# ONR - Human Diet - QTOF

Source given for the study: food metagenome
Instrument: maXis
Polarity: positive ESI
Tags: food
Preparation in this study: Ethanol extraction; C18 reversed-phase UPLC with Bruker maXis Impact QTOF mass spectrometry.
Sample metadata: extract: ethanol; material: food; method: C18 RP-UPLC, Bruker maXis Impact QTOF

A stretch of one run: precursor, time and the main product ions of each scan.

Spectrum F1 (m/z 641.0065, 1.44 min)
602.027 = 100 | 603.026 = 45

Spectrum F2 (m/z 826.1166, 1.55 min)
622.029 = 100 | 188.071 = 42 | 623.031 = 21 | 205.098 = 21 | 203.053 = 19 | 644.009 = 10 | 204.054 = 6 | 206.101 = 4 | 249.057 = 4 | 146.061 = 4 | 189.077 = 3 | 140.068 = 3

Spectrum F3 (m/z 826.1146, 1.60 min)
622.028 = 100 | 188.071 = 34 | 623.038 = 18 | 205.099 = 17 | 203.053 = 11 | 644.010 = 10 | 189.071 = 7 | 204.060 = 3 | 144.079 = 3 | 146.061 = 3 | 249.059 = 3

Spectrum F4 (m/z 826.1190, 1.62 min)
622.028 = 100 | 188.071 = 32 | 623.035 = 19 | 203.052 = 14 | 205.098 = 11 | 644.009 = 7 | 624.032 = 4 | 189.073 = 3 | 146.059 = 3 | 249.060 = 3

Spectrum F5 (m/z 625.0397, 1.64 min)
622.029 = 100 | 623.032 = 17 | 540.006 = 12 | 477.989 = 4 | 558.016 = 3 | 475.994 = 3 | 393.970 = 3 | 455.988 = 2

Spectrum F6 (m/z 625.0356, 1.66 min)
622.029 = 100 | 623.032 = 17 | 540.006 = 11 | 477.990 = 4 | 558.016 = 4 | 393.971 = 3 | 455.987 = 2 | 475.995 = 2

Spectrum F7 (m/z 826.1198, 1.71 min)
622.026 = 100 | 203.053 = 42 | 188.071 = 38 | 205.096 = 22 | 623.031 = 16 | 644.003 = 12 | 621.970 = 5

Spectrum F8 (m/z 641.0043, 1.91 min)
602.030 = 100 | 622.039 = 52

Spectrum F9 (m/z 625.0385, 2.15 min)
622.029 = 100 | 623.032 = 18 | 540.006 = 11 | 477.990 = 5 | 558.017 = 4 | 393.971 = 3 | 475.994 = 2 | 455.989 = 2

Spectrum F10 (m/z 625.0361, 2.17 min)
622.029 = 100 | 623.032 = 18 | 540.006 = 11 | 477.991 = 5 | 558.017 = 4 | 475.994 = 2 | 393.972 = 2 | 455.988 = 2

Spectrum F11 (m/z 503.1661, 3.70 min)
162.055 = 100 | 190.050 = 24 | 208.061 = 13 | 163.058 = 12 | 109.029 = 3 | 316.083 = 2

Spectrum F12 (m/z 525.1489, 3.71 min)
525.150 = 100 | 374.085 = 10 | 375.085 = 6 | 181.085 = 4 | 273.096 = 3 | 230.043 = 3 | 174.050 = 3 | 376.085 = 3

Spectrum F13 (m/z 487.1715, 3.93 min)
146.060 = 100 | 174.055 = 19 | 403.157 = 8 | 192.065 = 8 | 147.063 = 8 | 181.088 = 6 | 163.042 = 5 | 223.146 = 4

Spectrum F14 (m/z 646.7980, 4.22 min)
535.763 = 100 | 536.263 = 57 | 616.786 = 45 | 646.796 = 44 | 526.754 = 33 | 457.209 = 31 | 617.293 = 28 | 527.259 = 22 | 565.771 = 18 | 536.766 = 16 | 512.242 = 14 | 527.754 = 13 | 566.277 = 13 | 512.747 = 12 | 617.792 = 11 | 644.016 = 11 | 556.765 = 11 | 457.710 = 10 | 592.386 = 8 | 458.206 = 7 | 528.273 = 6 | 557.264 = 6 | 518.737 = 5 | 161.133 = 4 | 557.775 = 4 | 537.275 = 4 | 607.783 = 4 | 145.049 = 4 | 566.779 = 4 | 121.066 = 3 | 530.230 = 3 | 107.048 = 3 | 430.339 = 3 | 558.772 = 3 | 598.770 = 3 | 255.213 = 3

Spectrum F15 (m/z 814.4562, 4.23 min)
814.458 = 100 | 754.438 = 86 | 755.443 = 36 | 574.375 = 21 | 592.388 = 19 | 634.396 = 15 | 756.448 = 12 | 575.373 = 10 | 435.273 = 10 | 545.348 = 9 | 593.383 = 9 | 163.042 = 8 | 255.211 = 7 | 546.353 = 6 | 174.055 = 5 | 273.218 = 5 | 797.449 = 5 | 652.404 = 5 | 161.098 = 4 | 653.416 = 4 | 341.072 = 4 | 577.333 = 4 | 300.090 = 4 | 309.095 = 4 | 635.406 = 4 | 147.046 = 3 | 436.272 = 3 | 209.069 = 3 | 146.061 = 3 | 755.531 = 3 | 622.030 = 3

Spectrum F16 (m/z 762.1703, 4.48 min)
433.089 = 100 | 493.109 = 97 | 295.058 = 50 | 567.125 = 43 | 413.062 = 29 | 494.115 = 19 | 611.121 = 18 | 297.039 = 15 | 273.075 = 15 | 431.076 = 13 | 181.051 = 13 | 307.062 = 12 | 139.040 = 12 | 434.091 = 11 | 275.056 = 10 | 415.078 = 10 | 568.129 = 10 | 285.077 = 9 | 395.048 = 9 | 539.142 = 9 | 253.047 = 8 | 313.075 = 8 | 279.028 = 7 | 409.085 = 7 | 287.056 = 7 | 511.113 = 7 | 231.067 = 6

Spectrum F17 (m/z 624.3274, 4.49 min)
622.029 = 100 | 540.006 = 12 | 477.990 = 4 | 558.016 = 4 | 475.995 = 3 | 393.970 = 2 | 455.988 = 2

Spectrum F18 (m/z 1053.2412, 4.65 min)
1053.244 = 100 | 781.172 = 34 | 782.180 = 20 | 765.176 = 18 | 493.115 = 15 | 721.152 = 9 | 766.186 = 7 | 311.056 = 6 | 273.075 = 5 | 722.161 = 5 | 783.185 = 5 | 583.120 = 5 | 855.185 = 4 | 567.133 = 4 | 883.193 = 4 | 494.118 = 4 | 900.191 = 4 | 686.131 = 4 | 927.189 = 3

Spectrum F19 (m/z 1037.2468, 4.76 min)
1037.250 = 100 | 765.177 = 49 | 766.184 = 14 | 567.126 = 8 | 705.158 = 8 | 493.109 = 7 | 706.153 = 4 | 767.184 = 4 | 685.128 = 4 | 883.189 = 3 | 551.089 = 3 | 884.202 = 3 | 181.049 = 3 | 433.086 = 3 | 568.130 = 2 | 528.142 = 2 | 413.070 = 2 | 273.077 = 2 | 839.199 = 2 | 475.089 = 2 | 583.101 = 2 | 569.125 = 2 | 295.056 = 2 | 139.038 = 2 | 601.104 = 2 | 231.064 = 1 | 307.064 = 1 | 393.094 = 1 | 885.204 = 1 | 911.226 = 1 | 147.046 = 1 | 855.164 = 1 | 840.213 = 1 | 762.664 = 1 | 455.099 = 1 | 391.082 = 1

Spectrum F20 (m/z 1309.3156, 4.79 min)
1309.325 = 100 | 765.182 = 41 | 567.128 = 19 | 766.177 = 18 | 1037.248 = 17 | 767.181 = 9 | 1156.269 = 7 | 1157.278 = 7 | 1155.242 = 6 | 493.110 = 6 | 839.189 = 6 | 1038.247 = 6 | 840.185 = 5 | 273.067 = 4 | 421.091 = 4 | 685.137 = 4 | 123.045 = 4 | 391.079 = 4

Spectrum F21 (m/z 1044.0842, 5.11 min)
245.113 = 100 | 827.431 = 39 | 583.328 = 32 | 828.432 = 15 | 246.117 = 13 | 584.331 = 11 | 1032.615 = 11 | 342.181 = 10 | 638.346 = 8 | 1033.606 = 7 | 926.492 = 7 | 455.265 = 7 | 355.163 = 6 | 456.267 = 5 | 472.290 = 5 | 308.196 = 5 | 427.268 = 5 | 373.172 = 5 | 486.270 = 4 | 865.463 = 4 | 933.545 = 3 | 555.329 = 3 | 148.059 = 3 | 200.139 = 3 | 866.477 = 3 | 746.428 = 3 | 209.093 = 3 | 356.152 = 3 | 409.253 = 3 | 242.151 = 3 | 829.445 = 3 | 325.189 = 2 | 934.533 = 2 | 314.185 = 2 | 519.293 = 2 | 810.397 = 2

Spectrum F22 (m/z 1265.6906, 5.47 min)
245.113 = 100 | 583.322 = 43 | 827.429 = 33 | 584.330 = 20 | 1032.614 = 15 | 644.010 = 13 | 638.349 = 13 | 707.373 = 10 | 828.430 = 10 | 246.117 = 9 | 356.150 = 8 | 463.255 = 7 | 455.265 = 7 | 373.178 = 7 | 968.524 = 7 | 340.167 = 7 | 300.194 = 6 | 1033.598 = 6 | 342.184 = 5 | 308.202 = 5 | 355.162 = 5 | 682.396 = 5 | 391.238 = 5 | 472.294 = 5 | 555.332 = 5 | 201.126 = 5 | 620.336 = 4 | 968.030 = 4 | 425.243 = 4 | 397.243 = 4 | 683.390 = 4 | 934.533 = 4 | 1222.696 = 4 | 486.249 = 4 | 456.268 = 4 | 639.352 = 3

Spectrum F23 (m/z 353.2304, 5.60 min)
353.230 = 100 | 351.218 = 17 | 254.897 = 6

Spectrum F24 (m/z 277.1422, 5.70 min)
201.047 = 100 | 219.056 = 42 | 202.051 = 11 | 173.050 = 10 | 105.070 = 9 | 277.140 = 7 | 229.074 = 5 | 122.997 = 5 | 131.003 = 5

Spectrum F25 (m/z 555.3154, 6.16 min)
555.316 = 100 | 499.245 = 13 | 553.303 = 8 | 104.109 = 4 | 375.240 = 3 | 393.251 = 3

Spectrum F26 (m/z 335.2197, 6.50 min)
335.219 = 100 | 229.074 = 8 | 211.066 = 6 | 195.099 = 6 | 217.074 = 5 | 294.246 = 4 | 247.087 = 4 | 231.091 = 3 | 259.086 = 3 | 295.247 = 3 | 109.099 = 3 | 230.079 = 2 | 317.192 = 2 | 95.088 = 2 | 241.077 = 2 | 195.071 = 2 | 333.203 = 2 | 196.071 = 2 | 135.113 = 2 | 243.107 = 2

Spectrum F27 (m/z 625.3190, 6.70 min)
622.029 = 100 | 623.032 = 29 | 540.006 = 12 | 477.990 = 6 | 558.016 = 4 | 475.993 = 4 | 393.970 = 3 | 455.986 = 2 | 541.007 = 2 | 413.977 = 2

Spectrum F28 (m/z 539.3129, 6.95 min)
537.304 = 100 | 483.249 = 60 | 104.108 = 19 | 484.251 = 11 | 337.275 = 10 | 146.981 = 9 | 86.097 = 4 | 338.280 = 3 | 485.253 = 2 | 184.075 = 2

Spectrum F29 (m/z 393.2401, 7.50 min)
155.010 = 100 | 98.985 = 47 | 95.086 = 10 | 333.173 = 8 | 339.188 = 5 | 369.204 = 5 | 351.185 = 5 | 85.102 = 5 | 315.166 = 4 | 109.104 = 4 | 156.014 = 3

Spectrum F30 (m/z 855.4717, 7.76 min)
855.470 = 100 | 531.405 = 10 | 575.236 = 8 | 337.272 = 8 | 338.280 = 6 | 195.140 = 5 | 339.190 = 3

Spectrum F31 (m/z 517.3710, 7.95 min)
517.371 = 100 | 130.049 = 27 | 184.074 = 18 | 147.078 = 11 | 342.315 = 10 | 104.106 = 9 | 235.104 = 7 | 470.349 = 7 | 265.251 = 6 | 135.003 = 5 | 81.966 = 5 | 207.114 = 4

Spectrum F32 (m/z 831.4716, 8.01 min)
831.472 = 100 | 184.073 = 19 | 575.232 = 7 | 507.404 = 6 | 313.276 = 4 | 483.240 = 3 | 508.411 = 3 | 659.364 = 3 | 829.039 = 3 | 109.100 = 2 | 660.371 = 2 | 314.279 = 2

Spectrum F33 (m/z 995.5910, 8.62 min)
995.590 = 100 | 683.360 = 6 | 993.578 = 5 | 353.272 = 3 | 337.273 = 3 | 684.359 = 2

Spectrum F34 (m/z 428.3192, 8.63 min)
120.081 = 100 | 166.086 = 60 | 121.083 = 11 | 133.099 = 6 | 167.091 = 6 | 119.085 = 5 | 103.054 = 5 | 93.066 = 4 | 311.292 = 4

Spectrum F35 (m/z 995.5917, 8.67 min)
995.591 = 100 | 993.580 = 4 | 683.369 = 4 | 325.207 = 3 | 992.626 = 2 | 715.362 = 2 | 326.214 = 1 | 685.374 = 1 | 991.540 = 1 | 337.272 = 1 | 717.437 = 1 | 379.277 = 1 | 335.214 = 1 | 717.369 = 1

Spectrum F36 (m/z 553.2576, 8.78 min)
553.257 = 100 | 550.631 = 61 | 551.637 = 24 | 298.351 = 6 | 156.140 = 5 | 132.991 = 5 | 419.184 = 4

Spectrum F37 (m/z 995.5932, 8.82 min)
995.590 = 100 | 993.574 = 52 | 699.359 = 7 | 507.411 = 4

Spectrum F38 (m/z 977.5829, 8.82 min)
977.580 = 100 | 353.268 = 22 | 306.280 = 16 | 575.505 = 12 | 631.490 = 10 | 279.233 = 10 | 354.268 = 9 | 337.274 = 9 | 632.496 = 7 | 263.237 = 5 | 177.132 = 5 | 304.264 = 4

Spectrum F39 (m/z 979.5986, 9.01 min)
979.597 = 100 | 306.278 = 14 | 977.570 = 9 | 575.502 = 9 | 975.567 = 8 | 683.361 = 5 | 699.355 = 4 | 976.578 = 4 | 339.289 = 4 | 307.279 = 4 | 577.513 = 3 | 353.263 = 3 | 308.293 = 3 | 337.274 = 2 | 576.503 = 2

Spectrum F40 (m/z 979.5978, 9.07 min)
979.597 = 100 | 683.363 = 4 | 306.279 = 2 | 699.360 = 1 | 684.360 = 1 | 817.541 = 1 | 575.498 = 1 | 353.267 = 1 | 308.296 = 1
